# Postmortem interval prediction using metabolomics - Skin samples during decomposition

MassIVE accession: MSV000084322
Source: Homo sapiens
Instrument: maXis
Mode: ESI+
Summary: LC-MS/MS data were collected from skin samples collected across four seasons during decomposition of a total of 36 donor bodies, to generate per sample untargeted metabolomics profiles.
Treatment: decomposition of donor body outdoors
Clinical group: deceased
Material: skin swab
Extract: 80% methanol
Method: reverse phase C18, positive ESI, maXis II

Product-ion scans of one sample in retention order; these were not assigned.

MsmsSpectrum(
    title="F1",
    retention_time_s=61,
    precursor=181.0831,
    data=[
    (105.035, 20),
    (113.104, 10),
    (113.849, 5),
    (137.062, 6),
    (159.943, 25),
    (181.080, 100)
]
)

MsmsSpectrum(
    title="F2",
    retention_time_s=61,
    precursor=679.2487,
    data=[
    (217.987, 2),
    (239.091, 3),
    (323.110, 2),
    (337.032, 4),
    (337.104, 59),
    (338.082, 7),
    (338.107, 14),
    (338.160, 2),
    (364.998, 3),
    (365.050, 7),
    (365.130, 100),
    (366.010, 2),
    (366.081, 7),
    (366.138, 32),
    (367.124, 7),
    (422.105, 2),
    (426.206, 3)
]
)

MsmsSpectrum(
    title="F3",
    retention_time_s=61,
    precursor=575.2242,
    data=[
    (229.931, 5),
    (233.082, 13),
    (234.081, 8),
    (261.107, 58),
    (262.114, 5),
    (325.209, 5),
    (336.211, 6),
    (337.101, 67),
    (338.103, 22),
    (339.117, 7),
    (356.165, 7),
    (365.077, 7),
    (365.130, 100),
    (366.139, 19),
    (367.137, 6),
    (463.129, 7),
    (545.988, 6),
    (573.136, 7)
]
)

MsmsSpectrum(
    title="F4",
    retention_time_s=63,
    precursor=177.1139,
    data=[
    (97.064, 69),
    (123.070, 11),
    (141.093, 100),
    (159.125, 4),
    (177.116, 29)
]
)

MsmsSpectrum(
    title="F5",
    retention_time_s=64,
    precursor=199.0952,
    data=[
    (85.022, 72),
    (95.048, 73),
    (100.987, 52),
    (123.040, 92),
    (135.084, 86),
    (141.061, 100),
    (163.118, 70),
    (181.095, 90)
]
)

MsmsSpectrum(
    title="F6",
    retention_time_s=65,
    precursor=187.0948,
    data=[
    (99.077, 60),
    (109.068, 29),
    (113.060, 35),
    (118.967, 35),
    (123.077, 38),
    (126.061, 22),
    (127.055, 24),
    (127.081, 26),
    (150.099, 26),
    (156.170, 9),
    (167.073, 20),
    (169.089, 100)
]
)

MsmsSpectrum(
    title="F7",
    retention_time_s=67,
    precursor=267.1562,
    data=[
    (126.100, 10),
    (127.137, 27),
    (153.045, 5),
    (173.019, 16),
    (209.076, 4),
    (220.022, 14),
    (225.032, 11),
    (233.033, 5),
    (244.047, 14),
    (267.155, 100)
]
)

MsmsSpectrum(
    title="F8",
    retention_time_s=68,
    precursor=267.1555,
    data=[
    (105.034, 20),
    (135.120, 12),
    (167.057, 6),
    (191.024, 11),
    (191.201, 2),
    (197.027, 11),
    (209.062, 11),
    (209.077, 10),
    (226.991, 9),
    (247.101, 12),
    (249.125, 3),
    (249.169, 15),
    (262.976, 10),
    (263.034, 10),
    (263.056, 12),
    (265.107, 9),
    (267.154, 100)
]
)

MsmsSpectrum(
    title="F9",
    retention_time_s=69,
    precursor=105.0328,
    data=[
    (95.049, 18),
    (105.033, 100)
]
)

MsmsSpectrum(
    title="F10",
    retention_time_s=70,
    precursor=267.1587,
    data=[
    (86.954, 13),
    (95.048, 13),
    (113.093, 13),
    (175.075, 6),
    (191.012, 11),
    (197.014, 12),
    (200.073, 18),
    (215.043, 12),
    (237.041, 16),
    (243.077, 9),
    (243.127, 16),
    (247.082, 9),
    (261.103, 8),
    (263.069, 13),
    (265.111, 9),
    (265.150, 11),
    (267.161, 100)
]
)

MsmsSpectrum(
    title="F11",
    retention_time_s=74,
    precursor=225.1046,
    data=[
    (81.070, 70),
    (105.028, 70),
    (119.052, 100),
    (133.021, 58),
    (163.051, 86),
    (165.086, 48),
    (167.050, 93),
    (195.129, 94),
    (196.988, 65),
    (202.984, 70),
    (206.056, 97),
    (207.128, 73),
    (208.098, 79),
    (209.119, 65),
    (215.057, 21)
]
)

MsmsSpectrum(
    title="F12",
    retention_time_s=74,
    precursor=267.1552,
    data=[
    (105.037, 12),
    (176.078, 8),
    (183.054, 10),
    (209.126, 10),
    (211.057, 3),
    (226.022, 10),
    (233.076, 8),
    (249.136, 4),
    (249.170, 8),
    (251.000, 10),
    (265.138, 8),
    (267.159, 100)
]
)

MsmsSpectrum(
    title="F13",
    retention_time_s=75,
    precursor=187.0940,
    data=[
    (105.937, 14),
    (123.148, 3),
    (127.063, 13),
    (127.080, 15),
    (139.120, 14),
    (144.079, 10),
    (153.090, 11),
    (169.089, 14),
    (187.092, 100)
]
)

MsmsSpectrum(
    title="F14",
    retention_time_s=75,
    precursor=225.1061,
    data=[
    (95.090, 68),
    (106.040, 68),
    (143.053, 95),
    (151.081, 75),
    (169.047, 88),
    (177.051, 74),
    (191.174, 51),
    (197.078, 40),
    (197.139, 31),
    (206.073, 71),
    (207.059, 51),
    (207.100, 58),
    (207.136, 100),
    (209.185, 51),
    (215.017, 58)
]
)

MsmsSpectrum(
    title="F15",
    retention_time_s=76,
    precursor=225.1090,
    data=[
    (107.088, 13),
    (126.992, 21),
    (127.097, 21),
    (137.004, 24),
    (153.049, 23),
    (159.974, 20),
    (166.991, 20),
    (182.968, 16),
    (185.087, 9),
    (187.896, 7),
    (192.035, 8),
    (225.111, 100)
]
)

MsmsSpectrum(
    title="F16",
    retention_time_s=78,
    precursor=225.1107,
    data=[
    (109.025, 15),
    (121.107, 15),
    (148.106, 13),
    (164.075, 21),
    (165.056, 14),
    (167.110, 11),
    (206.072, 14),
    (209.113, 17),
    (219.039, 17),
    (225.113, 100)
]
)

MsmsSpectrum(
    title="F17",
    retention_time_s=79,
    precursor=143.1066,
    data=[
    (91.054, 5),
    (97.100, 10),
    (114.944, 5),
    (115.080, 8),
    (125.055, 8),
    (125.073, 7),
    (125.097, 52),
    (126.104, 10),
    (143.105, 100)
]
)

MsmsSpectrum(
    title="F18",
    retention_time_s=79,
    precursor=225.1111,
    data=[
    (99.041, 24),
    (109.061, 18),
    (127.120, 20),
    (159.888, 4),
    (191.148, 30),
    (195.158, 24),
    (197.082, 23),
    (200.974, 20),
    (206.086, 27),
    (217.036, 22),
    (225.110, 100)
]
)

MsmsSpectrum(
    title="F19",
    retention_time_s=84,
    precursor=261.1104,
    data=[
    (109.000, 3),
    (134.044, 4),
    (143.103, 4),
    (161.023, 4),
    (162.086, 4),
    (185.030, 3),
    (187.034, 1),
    (195.066, 1),
    (199.051, 3),
    (217.074, 11),
    (227.285, 1),
    (240.039, 2),
    (242.183, 4),
    (243.018, 6),
    (243.040, 6),
    (261.108, 100)
]
)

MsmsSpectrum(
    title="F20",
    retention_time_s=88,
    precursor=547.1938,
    data=[
    (203.051, 3),
    (233.076, 23),
    (234.078, 6),
    (263.111, 3),
    (283.031, 4),
    (309.033, 3),
    (327.181, 3),
    (335.126, 3),
    (337.103, 100),
    (337.996, 3),
    (338.107, 27),
    (339.098, 3),
    (339.233, 3),
    (357.117, 3),
    (375.117, 3),
    (409.030, 4),
    (478.117, 3),
    (531.280, 4)
]
)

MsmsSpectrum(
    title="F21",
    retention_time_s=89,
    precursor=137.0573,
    data=[
    (93.069, 18),
    (110.057, 23),
    (137.060, 100)
]
)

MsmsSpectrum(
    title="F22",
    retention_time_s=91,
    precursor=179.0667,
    data=[
    (109.098, 14),
    (120.957, 4),
    (125.104, 15),
    (137.043, 10),
    (138.061, 9),
    (143.103, 16),
    (161.045, 15),
    (179.065, 100)
]
)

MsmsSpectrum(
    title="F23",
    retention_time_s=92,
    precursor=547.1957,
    data=[
    (233.080, 11),
    (234.065, 2),
    (261.093, 2),
    (307.149, 2),
    (337.025, 5),
    (337.104, 100),
    (338.103, 19),
    (365.130, 3),
    (367.090, 2),
    (433.962, 2)
]
)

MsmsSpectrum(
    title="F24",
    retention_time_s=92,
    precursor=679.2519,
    data=[
    (200.964, 2),
    (337.011, 2),
    (337.105, 50),
    (338.110, 10),
    (365.055, 2),
    (365.133, 100),
    (366.132, 16),
    (367.143, 2),
    (367.178, 2)
]
)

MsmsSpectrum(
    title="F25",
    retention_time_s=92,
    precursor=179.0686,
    data=[
    (137.059, 4),
    (157.970, 16),
    (162.060, 9),
    (179.068, 100)
]
)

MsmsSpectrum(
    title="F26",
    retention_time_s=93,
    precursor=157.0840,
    data=[
    (97.064, 16),
    (99.047, 12),
    (111.080, 20),
    (139.063, 23),
    (157.082, 100)
]
)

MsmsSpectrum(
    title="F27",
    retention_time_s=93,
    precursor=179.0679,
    data=[
    (137.058, 30),
    (179.068, 100)
]
)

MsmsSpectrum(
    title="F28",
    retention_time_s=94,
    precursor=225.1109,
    data=[
    (99.041, 11),
    (105.025, 32),
    (127.073, 17),
    (147.115, 20),
    (167.064, 21),
    (184.096, 23),
    (207.111, 11),
    (217.070, 21),
    (223.242, 7),
    (225.113, 100)
]
)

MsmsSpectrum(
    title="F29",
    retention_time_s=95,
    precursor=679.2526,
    data=[
    (287.920, 2),
    (305.069, 3),
    (337.010, 3),
    (337.102, 44),
    (338.102, 9),
    (355.155, 2),
    (364.967, 3),
    (365.137, 100),
    (365.975, 2),
    (366.138, 14),
    (375.135, 2),
    (394.234, 2)
]
)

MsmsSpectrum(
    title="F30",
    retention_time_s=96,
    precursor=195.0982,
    data=[
    (121.098, 16),
    (195.099, 100)
]
)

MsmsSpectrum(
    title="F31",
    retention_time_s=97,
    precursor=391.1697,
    data=[
    (167.035, 5),
    (179.061, 6),
    (181.087, 17),
    (196.090, 8),
    (201.072, 6),
    (202.109, 6),
    (220.057, 6),
    (233.045, 16),
    (233.078, 100),
    (233.124, 7),
    (234.090, 21),
    (235.045, 6),
    (261.163, 6),
    (267.030, 8),
    (297.033, 6),
    (311.179, 5),
    (347.158, 7),
    (371.135, 6)
]
)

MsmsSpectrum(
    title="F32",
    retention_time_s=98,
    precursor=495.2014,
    data=[
    (248.095, 2),
    (254.110, 3),
    (309.006, 2),
    (324.979, 2),
    (334.163, 3),
    (337.045, 11),
    (337.103, 100),
    (337.265, 3),
    (338.082, 12),
    (338.114, 30),
    (339.021, 2),
    (339.116, 4)
]
)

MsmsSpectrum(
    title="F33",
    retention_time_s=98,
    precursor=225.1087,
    data=[
    (125.066, 19),
    (152.996, 21),
    (155.031, 16),
    (160.896, 7),
    (161.954, 13),
    (162.960, 13),
    (167.075, 13),
    (169.125, 19),
    (183.072, 19),
    (183.100, 16),
    (207.059, 29),
    (207.090, 8),
    (207.144, 20),
    (209.120, 16),
    (225.111, 100)
]
)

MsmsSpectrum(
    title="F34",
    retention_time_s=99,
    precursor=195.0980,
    data=[
    (194.067, 11),
    (195.058, 16),
    (195.091, 100)
]
)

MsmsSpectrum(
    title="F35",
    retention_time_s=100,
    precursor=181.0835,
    data=[
    (85.030, 1),
    (89.053, 1),
    (95.088, 1),
    (125.090, 1),
    (132.176, 1),
    (135.119, 1),
    (137.090, 1),
    (141.056, 1),
    (150.960, 1),
    (155.084, 1),
    (159.972, 3),
    (163.067, 1),
    (164.108, 2),
    (167.021, 1),
    (181.083, 100)
]
)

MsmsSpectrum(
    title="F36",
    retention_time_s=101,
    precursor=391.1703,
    data=[
    (135.083, 15),
    (149.026, 8),
    (181.094, 12),
    (190.056, 13),
    (196.028, 16),
    (213.067, 16),
    (221.117, 12),
    (233.035, 13),
    (233.075, 100),
    (234.059, 16),
    (261.095, 7),
    (268.071, 7),
    (317.151, 8),
    (367.120, 17),
    (373.196, 10),
    (389.147, 11),
    (389.180, 10),
    (389.297, 16)
]
)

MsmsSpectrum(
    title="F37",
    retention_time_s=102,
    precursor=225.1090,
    data=[
    (104.994, 43),
    (123.042, 22),
    (123.112, 90),
    (179.026, 93),
    (180.068, 100),
    (183.067, 67),
    (207.140, 93),
    (208.094, 57)
]
)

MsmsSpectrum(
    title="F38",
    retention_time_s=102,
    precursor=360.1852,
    data=[
    (106.013, 20),
    (109.090, 11),
    (140.018, 14),
    (155.079, 15),
    (160.983, 21),
    (163.073, 100),
    (164.081, 21),
    (179.078, 16),
    (183.070, 20),
    (197.065, 10),
    (199.056, 66),
    (203.055, 11),
    (214.089, 16),
    (233.082, 34),
    (270.147, 12),
    (303.013, 12),
    (318.214, 11),
    (343.102, 15)
]
)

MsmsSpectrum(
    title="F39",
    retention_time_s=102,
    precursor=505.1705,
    data=[
    (137.054, 9),
    (165.022, 12),
    (175.043, 13),
    (195.060, 10),
    (197.053, 8),
    (218.052, 7),
    (233.044, 18),
    (237.030, 8),
    (243.089, 8),
    (265.125, 8),
    (275.162, 8),
    (291.016, 13),
    (337.072, 22),
    (337.120, 22),
    (342.918, 8),
    (343.125, 10),
    (343.191, 8),
    (505.170, 100)
]
)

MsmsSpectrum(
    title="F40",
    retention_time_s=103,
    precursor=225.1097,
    data=[
    (91.059, 9),
    (161.043, 13),
    (165.050, 8),
    (169.000, 7),
    (172.937, 6),
    (181.099, 11),
    (207.066, 8),
    (208.153, 11),
    (209.085, 12),
    (225.113, 100)
]
)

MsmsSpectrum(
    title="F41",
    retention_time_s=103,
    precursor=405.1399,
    data=[
    (155.080, 15),
    (163.079, 18),
    (189.013, 10),
    (203.069, 15),
    (207.057, 11),
    (209.081, 15),
    (211.053, 12),
    (212.066, 11),
    (233.079, 100),
    (234.074, 20),
    (243.064, 17),
    (243.091, 20),
    (261.080, 13),
    (265.002, 12),
    (290.110, 11),
    (316.134, 11),
    (321.021, 11),
    (403.273, 12)
]
)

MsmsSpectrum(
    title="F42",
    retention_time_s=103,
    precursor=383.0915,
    data=[
    (103.023, 11),
    (149.058, 12),
    (163.064, 24),
    (183.101, 21),
    (203.091, 10),
    (209.056, 12),
    (209.116, 13),
    (221.080, 11),
    (229.037, 12),
    (243.033, 15),
    (245.092, 18),
    (269.108, 14),
    (271.086, 13),
    (307.089, 17),
    (339.174, 11),
    (343.107, 11),
    (367.007, 11),
    (383.095, 100)
]
)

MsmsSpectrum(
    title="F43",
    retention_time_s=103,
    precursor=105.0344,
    data=[
    (104.988, 26),
    (105.036, 100)
]
)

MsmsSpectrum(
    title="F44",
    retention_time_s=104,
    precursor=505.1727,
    data=[
    (207.086, 7),
    (233.072, 15),
    (267.126, 6),
    (268.120, 9),
    (277.095, 7),
    (281.051, 7),
    (295.179, 7),
    (331.048, 8),
    (337.017, 9),
    (337.070, 8),
    (337.109, 16),
    (339.029, 7),
    (343.121, 11),
    (345.097, 5),
    (363.140, 8),
    (459.117, 7),
    (503.257, 7),
    (505.167, 100)
]
)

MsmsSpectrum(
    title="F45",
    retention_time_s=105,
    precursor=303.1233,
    data=[
    (122.040, 13),
    (137.032, 14),
    (137.061, 100),
    (137.849, 3),
    (141.042, 11),
    (145.084, 11),
    (159.010, 10),
    (167.071, 7),
    (177.048, 8),
    (197.037, 9),
    (209.064, 8),
    (254.092, 8),
    (261.110, 13),
    (271.100, 5),
    (272.069, 14),
    (274.110, 9),
    (283.156, 11),
    (301.155, 7)
]
)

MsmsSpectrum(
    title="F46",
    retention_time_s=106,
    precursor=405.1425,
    data=[
    (163.044, 33),
    (165.054, 18),
    (173.088, 18),
    (175.152, 18),
    (180.071, 17),
    (207.062, 18),
    (233.076, 81),
    (241.030, 16),
    (243.062, 14),
    (243.094, 100),
    (257.070, 23),
    (263.045, 14),
    (267.053, 20),
    (269.144, 18),
    (294.961, 22),
    (329.041, 20),
    (339.230, 16),
    (343.130, 14)
]
)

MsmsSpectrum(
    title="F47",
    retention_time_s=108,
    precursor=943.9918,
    data=[
    (265.066, 16),
    (386.951, 15),
    (389.043, 19),
    (405.028, 18),
    (438.088, 8),
    (446.876, 12),
    (460.123, 21),
    (464.863, 19),
    (475.169, 16),
    (585.112, 13),
    (591.773, 20),
    (597.068, 17),
    (628.138, 22),
    (702.286, 9),
    (706.880, 16),
    (719.060, 9),
    (830.118, 24),
    (943.987, 100)
]
)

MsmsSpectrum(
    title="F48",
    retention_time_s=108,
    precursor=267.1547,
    data=[
    (126.139, 15),
    (138.123, 6),
    (159.086, 14),
    (175.079, 11),
    (216.081, 11),
    (216.993, 13),
    (227.034, 11),
    (232.136, 10),
    (245.023, 10),
    (246.057, 12),
    (248.227, 11),
    (251.159, 14),
    (251.215, 14),
    (257.061, 10),
    (265.065, 13),
    (267.155, 100)
]
)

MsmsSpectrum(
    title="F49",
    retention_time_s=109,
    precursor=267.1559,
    data=[
    (105.035, 28),
    (141.133, 7),
    (149.062, 11),
    (179.090, 25),
    (183.059, 23),
    (199.031, 20),
    (229.036, 12),
    (232.174, 12),
    (245.057, 13),
    (247.220, 16),
    (251.204, 17),
    (263.078, 13),
    (267.154, 100)
]
)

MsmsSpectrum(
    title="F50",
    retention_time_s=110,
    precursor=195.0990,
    data=[
    (105.033, 10),
    (149.099, 14),
    (176.043, 7),
    (179.050, 9),
    (179.069, 23),
    (195.096, 100)
]
)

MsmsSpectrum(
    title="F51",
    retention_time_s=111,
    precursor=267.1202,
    data=[
    (121.110, 9),
    (141.053, 13),
    (160.121, 10),
    (198.051, 15),
    (213.115, 8),
    (215.094, 11),
    (220.991, 9),
    (223.215, 11),
    (225.107, 10),
    (231.089, 8),
    (233.102, 9),
    (245.038, 9),
    (245.060, 13),
    (246.028, 15),
    (249.185, 14),
    (263.047, 9),
    (265.142, 10),
    (267.119, 100)
]
)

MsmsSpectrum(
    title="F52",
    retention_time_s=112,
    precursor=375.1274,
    data=[
    (105.033, 11),
    (149.059, 16),
    (163.032, 14),
    (175.042, 14),
    (185.084, 15),
    (195.065, 21),
    (197.089, 17),
    (205.083, 30),
    (231.050, 18),
    (247.031, 12),
    (271.104, 12),
    (277.059, 20),
    (291.073, 13),
    (329.029, 13),
    (339.189, 13),
    (345.106, 15),
    (373.167, 14),
    (375.125, 100)
]
)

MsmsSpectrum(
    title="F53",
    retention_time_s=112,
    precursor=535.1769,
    data=[
    (175.010, 10),
    (182.059, 8),
    (223.095, 10),
    (225.098, 8),
    (249.038, 9),
    (260.152, 11),
    (261.117, 8),
    (303.082, 9),
    (323.080, 9),
    (323.108, 9),
    (333.223, 9),
    (337.060, 20),
    (337.104, 45),
    (338.107, 8),
    (339.098, 10),
    (365.139, 20),
    (497.038, 9),
    (535.173, 100)
]
)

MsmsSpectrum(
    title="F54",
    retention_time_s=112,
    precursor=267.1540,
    data=[
    (118.086, 17),
    (141.131, 17),
    (147.084, 12),
    (167.064, 14),
    (185.132, 13),
    (189.050, 12),
    (211.986, 9),
    (237.101, 12),
    (240.997, 17),
    (248.133, 11),
    (248.228, 21),
    (249.135, 18),
    (249.196, 13),
    (251.051, 16),
    (251.802, 6),
    (255.047, 12),
    (263.055, 17),
    (267.157, 100)
]
)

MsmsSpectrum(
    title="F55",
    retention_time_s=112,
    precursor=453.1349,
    data=[
    (109.071, 13),
    (139.013, 16),
    (139.034, 21),
    (157.085, 15),
    (165.059, 32),
    (180.067, 15),
    (184.999, 14),
    (209.074, 15),
    (253.160, 14),
    (261.117, 16),
    (273.065, 44),
    (287.041, 18),
    (290.984, 16),
    (291.048, 15),
    (291.085, 100),
    (292.080, 14),
    (297.241, 15),
    (303.088, 13)
]
)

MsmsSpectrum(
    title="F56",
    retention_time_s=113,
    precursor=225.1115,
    data=[
    (123.085, 8),
    (161.134, 4),
    (162.075, 6),
    (165.160, 6),
    (169.086, 5),
    (183.056, 5),
    (189.039, 5),
    (206.049, 5),
    (207.098, 6),
    (207.136, 12),
    (208.138, 5),
    (225.109, 100)
]
)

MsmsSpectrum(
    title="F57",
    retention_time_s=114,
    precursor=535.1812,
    data=[
    (181.092, 7),
    (195.094, 7),
    (217.100, 16),
    (218.102, 7),
    (223.095, 15),
    (225.095, 8),
    (261.059, 6),
    (267.050, 7),
    (325.183, 8),
    (337.033, 7),
    (337.105, 100),
    (338.096, 11),
    (343.134, 6),
    (346.156, 8),
    (365.061, 7),
    (365.133, 10),
    (373.123, 9),
    (535.176, 61)
]
)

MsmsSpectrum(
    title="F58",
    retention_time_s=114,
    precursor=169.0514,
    data=[
    (91.050, 13),
    (95.075, 16),
    (107.086, 6),
    (141.061, 10),
    (154.086, 13),
    (169.049, 100)
]
)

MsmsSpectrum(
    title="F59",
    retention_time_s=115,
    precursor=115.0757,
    data=[
    (97.067, 90),
    (115.076, 100)
]
)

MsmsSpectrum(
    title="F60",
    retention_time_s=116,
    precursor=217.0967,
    data=[
    (113.062, 8),
    (130.126, 7),
    (143.067, 6),
    (144.080, 69),
    (145.088, 5),
    (155.109, 6),
    (165.098, 13),
    (166.095, 9),
    (169.090, 9),
    (171.097, 11),
    (175.065, 6),
    (175.151, 7),
    (181.075, 6),
    (183.102, 100),
    (188.085, 10),
    (199.037, 6),
    (215.004, 6),
    (215.016, 8)
]
)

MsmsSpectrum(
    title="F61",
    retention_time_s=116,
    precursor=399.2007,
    data=[
    (135.118, 8),
    (149.055, 9),
    (181.057, 9),
    (189.049, 8),
    (195.100, 12),
    (199.094, 27),
    (210.076, 8),
    (210.122, 7),
    (217.080, 13),
    (223.090, 100),
    (224.096, 19),
    (225.056, 12),
    (225.101, 24),
    (227.086, 13),
    (227.116, 9),
    (239.059, 10),
    (301.089, 9),
    (383.119, 8)
]
)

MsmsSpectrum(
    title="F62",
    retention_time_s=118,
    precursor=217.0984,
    data=[
    (105.038, 11),
    (105.073, 13),
    (107.076, 12),
    (137.101, 12),
    (139.074, 10),
    (141.061, 9),
    (144.080, 34),
    (145.070, 15),
    (165.093, 17),
    (171.093, 16),
    (181.092, 11),
    (183.057, 20),
    (183.100, 100),
    (184.106, 17),
    (188.063, 9),
    (199.100, 10),
    (201.107, 30),
    (202.106, 11)
]
)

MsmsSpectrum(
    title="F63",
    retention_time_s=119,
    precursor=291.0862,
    data=[
    (123.045, 54),
    (127.049, 8),
    (139.039, 100),
    (140.040, 6),
    (144.030, 5),
    (147.041, 7),
    (153.036, 6),
    (161.070, 5),
    (165.059, 34),
    (169.049, 6),
    (170.056, 6),
    (179.071, 14),
    (181.056, 5),
    (207.070, 13),
    (259.116, 5),
    (273.077, 10),
    (274.102, 5),
    (291.083, 86)
]
)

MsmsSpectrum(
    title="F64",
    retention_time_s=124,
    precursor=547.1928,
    data=[
    (167.061, 3),
    (187.069, 4),
    (220.116, 3),
    (231.118, 4),
    (233.043, 4),
    (233.075, 13),
    (234.073, 3),
    (246.136, 3),
    (255.099, 3),
    (259.058, 3),
    (282.159, 3),
    (291.087, 5),
    (337.104, 100),
    (338.074, 11),
    (338.107, 21),
    (339.108, 3),
    (391.077, 3),
    (435.116, 3)
]
)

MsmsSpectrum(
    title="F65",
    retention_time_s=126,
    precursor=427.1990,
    data=[
    (170.049, 12),
    (171.082, 11),
    (191.073, 11),
    (200.102, 13),
    (229.121, 14),
    (233.074, 14),
    (236.095, 11),
    (245.051, 10),
    (247.108, 14),
    (265.146, 100),
    (266.137, 17),
    (275.073, 14),
    (315.289, 12),
    (331.012, 10),
    (391.250, 12),
    (409.248, 12),
    (410.186, 11),
    (425.007, 11)
]
)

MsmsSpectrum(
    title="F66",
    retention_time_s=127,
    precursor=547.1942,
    data=[
    (85.028, 3),
    (149.061, 4),
    (151.046, 3),
    (160.995, 2),
    (181.018, 3),
    (205.087, 2),
    (208.101, 3),
    (233.056, 4),
    (233.082, 15),
    (234.076, 2),
    (337.004, 3),
    (337.105, 100),
    (337.994, 2),
    (338.107, 16),
    (365.133, 3),
    (368.058, 2),
    (398.133, 3),
    (482.259, 2)
]
)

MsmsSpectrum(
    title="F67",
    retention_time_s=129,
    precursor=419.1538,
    data=[
    (113.027, 4),
    (127.078, 4),
    (138.035, 5),
    (163.059, 4),
    (207.059, 6),
    (213.073, 6),
    (229.113, 4),
    (233.065, 11),
    (237.008, 4),
    (250.117, 5),
    (261.106, 8),
    (274.077, 5),
    (291.081, 6),
    (303.084, 27),
    (317.110, 10),
    (357.160, 11),
    (360.132, 4),
    (419.151, 100)
]
)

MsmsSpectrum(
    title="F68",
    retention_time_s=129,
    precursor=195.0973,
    data=[
    (122.096, 13),
    (153.966, 8),
    (167.849, 3),
    (170.971, 9),
    (178.090, 6),
    (178.994, 8),
    (179.077, 21),
    (179.138, 6),
    (195.095, 100)
]
)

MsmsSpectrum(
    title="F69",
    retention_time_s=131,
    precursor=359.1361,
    data=[
    (105.032, 10),
    (125.048, 6),
    (147.055, 6),
    (150.998, 6),
    (163.076, 100),
    (164.071, 15),
    (179.063, 18),
    (179.109, 6),
    (181.051, 81),
    (197.041, 14),
    (197.082, 69),
    (197.110, 8),
    (226.107, 6),
    (268.084, 7),
    (307.171, 14),
    (320.052, 6),
    (325.175, 6),
    (343.115, 6)
]
)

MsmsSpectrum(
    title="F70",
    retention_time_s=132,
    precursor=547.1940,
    data=[
    (185.086, 3),
    (203.134, 3),
    (220.089, 2),
    (233.079, 13),
    (249.088, 2),
    (249.109, 3),
    (251.124, 4),
    (337.034, 5),
    (337.106, 100),
    (337.990, 3),
    (338.036, 3),
    (338.109, 19),
    (339.123, 5),
    (346.128, 2),
    (349.092, 4),
    (365.123, 3)
]
)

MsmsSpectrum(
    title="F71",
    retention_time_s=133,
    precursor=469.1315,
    data=[
    (153.091, 7),
    (164.043, 6),
    (167.078, 5),
    (209.117, 5),
    (215.059, 5),
    (223.099, 7),
    (233.064, 6),
    (251.122, 15),
    (261.075, 10),
    (261.110, 34),
    (262.107, 11),
    (281.138, 9),
    (337.111, 5),
    (342.093, 7),
    (408.136, 5),
    (409.093, 6),
    (467.182, 8),
    (469.129, 100)
]
)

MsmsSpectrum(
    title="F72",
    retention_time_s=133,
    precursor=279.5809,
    data=[
    (102.980, 64),
    (103.042, 76),
    (125.090, 69),
    (151.081, 83),
    (155.037, 71),
    (179.008, 63),
    (180.070, 79),
    (192.080, 85),
    (196.034, 72),
    (199.056, 68),
    (228.018, 76),
    (237.018, 77),
    (245.160, 73),
    (245.228, 72),
    (259.046, 65),
    (260.043, 100),
    (268.064, 79),
    (272.011, 67)
]
)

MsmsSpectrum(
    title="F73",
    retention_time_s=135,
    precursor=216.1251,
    data=[
    (157.041, 12),
    (163.076, 8),
    (169.088, 7),
    (170.117, 9),
    (172.099, 31),
    (181.083, 56),
    (181.212, 4),
    (185.070, 9),
    (197.110, 11),
    (199.036, 17),
    (199.071, 14),
    (199.100, 100),
    (199.130, 9),
    (200.104, 7),
    (216.125, 39)
]
)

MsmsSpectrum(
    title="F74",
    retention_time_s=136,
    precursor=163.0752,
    data=[
    (91.053, 9),
    (105.034, 35),
    (107.090, 12),
    (107.948, 6),
    (134.031, 3),
    (163.072, 100)
]
)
